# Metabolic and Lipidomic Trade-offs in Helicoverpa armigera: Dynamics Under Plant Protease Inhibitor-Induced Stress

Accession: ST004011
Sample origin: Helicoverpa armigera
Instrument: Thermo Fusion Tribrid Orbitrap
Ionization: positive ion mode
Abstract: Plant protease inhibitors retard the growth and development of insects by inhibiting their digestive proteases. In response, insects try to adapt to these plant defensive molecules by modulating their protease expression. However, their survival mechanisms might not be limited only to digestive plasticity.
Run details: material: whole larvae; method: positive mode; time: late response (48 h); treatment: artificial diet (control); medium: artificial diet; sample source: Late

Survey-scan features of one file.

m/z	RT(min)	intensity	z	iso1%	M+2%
500.3095	1.71	2.1e5	1	29	-
852.5310	1.71	1.8e5	1	45	-
1015.5695	1.71	1.5e5	1	59	-
1043.5519	1.71	1.4e5	1	43	-
1039.5931	1.71	1.3e5	-	-	-
288.2512	1.71	1.3e5	-	-	-
1072.5667	1.71	1.3e5	1	60	-
519.2977	1.71	1.2e5	-	-	-
580.2763	1.71	1.0e5	-	-	-
371.1954	1.71	9.3e4	-	-	-
425.2865	1.71	9.1e4	-	-	-
302.3238	1.71	8.4e4	-	-	-
335.2556	1.74	8.9e5	1	20	-
272.2928	1.74	8.2e5	1	15	-
518.3026	1.74	4.9e5	1	26	-
836.5359	1.74	4.3e5	1	63	15
951.5410	1.74	2.7e5	1	49	20
566.2424	1.74	1.9e5	-	-	-
514.2298	1.74	1.5e5	-	-	-
608.2896	1.74	1.1e5	-	-	-
1019.5281	1.74	1.1e5	1	73	-
973.5225	1.74	9.4e4	1	59	-
536.2950	1.74	9.3e4	-	-	-
1037.5519	1.74	8.1e4	-	-	-
1094.5476	1.74	7.3e4	1	56	-
536.2104	1.74	6.6e4	-	-	-
308.2198	1.74	6.1e4	-	-	-
775.5911	1.74	5.8e4	-	-	-
315.1908	1.74	5.5e4	-	-	-
1041.5091	1.74	5.5e4	-	-	-
514.2209	1.74	5.2e4	-	-	-
659.4086	1.74	4.6e4	-	-	-
341.3023	1.74	4.6e4	-	-	-
419.2373	1.77	3.0e5	1	23	-
520.2372	1.77	2.1e5	1	26	-
522.2553	1.77	1.1e5	-	-	-
786.5205	1.77	8.2e4	-	-	-
277.1777	1.77	7.3e4	-	-	-
355.2816	1.77	7.1e4	-	-	-
804.5310	1.77	7.0e4	-	-	-
299.3036	1.77	7.0e4	-	-	-
656.4691	1.77	6.3e4	-	-	-
561.2781	1.77	5.9e4	-	-	-
339.2778	1.77	5.1e4	-	-	-
490.2870	1.80	5.4e5	1	18	-
422.3234	1.80	3.5e5	1	24	-
407.2874	1.80	3.1e5	1	21	-
478.3855	1.80	2.7e5	1	37	-
806.5466	1.80	2.3e5	1	42	-
340.2820	1.80	2.2e5	1	20	-
408.3919	1.80	1.8e5	1	41	-
506.2609	1.80	1.5e5	-	-	-
281.2453	1.80	1.3e5	1	25	-
293.1727	1.80	1.1e5	-	-	-
426.2583	1.80	9.4e4	-	-	-
560.2356	1.80	8.2e4	-	-	-
818.5466	1.80	6.1e4	-	-	-
872.5357	1.80	5.7e4	-	-	-
344.3133	1.83	3.8e5	1	28	-
478.3181	1.83	3.6e5	1	39	-
844.5621	1.83	2.6e5	1	43	-
299.2560	1.83	1.4e5	1	31	-
437.3707	1.83	1.3e5	1	28	-
286.3083	1.83	1.2e5	-	-	-
458.2631	1.83	1.1e5	1	28	-
361.2297	1.83	1.1e5	-	-	-
355.2218	1.83	9.3e4	-	-	-
630.3835	1.83	8.4e4	1	40	-
429.2693	1.83	6.0e4	-	-	-
567.2464	1.83	5.4e4	-	-	-
658.4848	1.83	5.3e4	-	-	-
317.2661	1.83	4.9e4	-	-	-
528.3022	1.86	9.6e5	1	25	-
509.2838	1.86	5.5e5	1	30	-
379.2538	1.86	4.7e5	1	23	-
464.2739	1.86	3.1e5	1	28	-
344.2770	1.86	2.7e5	1	23	-
544.2762	1.86	2.4e5	1	27	-
491.2736	1.86	2.2e5	1	24	-
502.2875	1.86	2.2e5	-	-	-
360.2407	1.86	2.1e5	1	28	-
429.3654	1.86	2.0e5	1	23	-
328.3184	1.86	1.9e5	1	24	-
371.3240	1.86	1.8e5	1	18	-
310.2434	1.86	1.4e5	-	-	-
362.3237	1.86	1.4e5	-	-	-
531.2656	1.86	1.3e5	-	-	-
600.3731	1.86	1.1e5	1	27	-
504.2685	1.86	8.1e4	1	41	-
614.3886	1.86	7.8e4	-	-	-
395.2740	1.86	7.8e4	-	-	-
393.3058	1.86	7.0e4	-	-	-
842.5463	1.86	6.2e4	-	-	-
752.5103	1.86	5.9e4	-	-	-
824.5366	1.86	5.9e4	-	-	-
796.5367	1.86	5.7e4	-	-	-
534.3152	1.86	5.3e4	-	-	-
981.5873	1.86	4.9e4	-	-	-
526.3105	1.86	4.8e4	-	-	-
459.3529	1.86	4.6e4	-	-	-
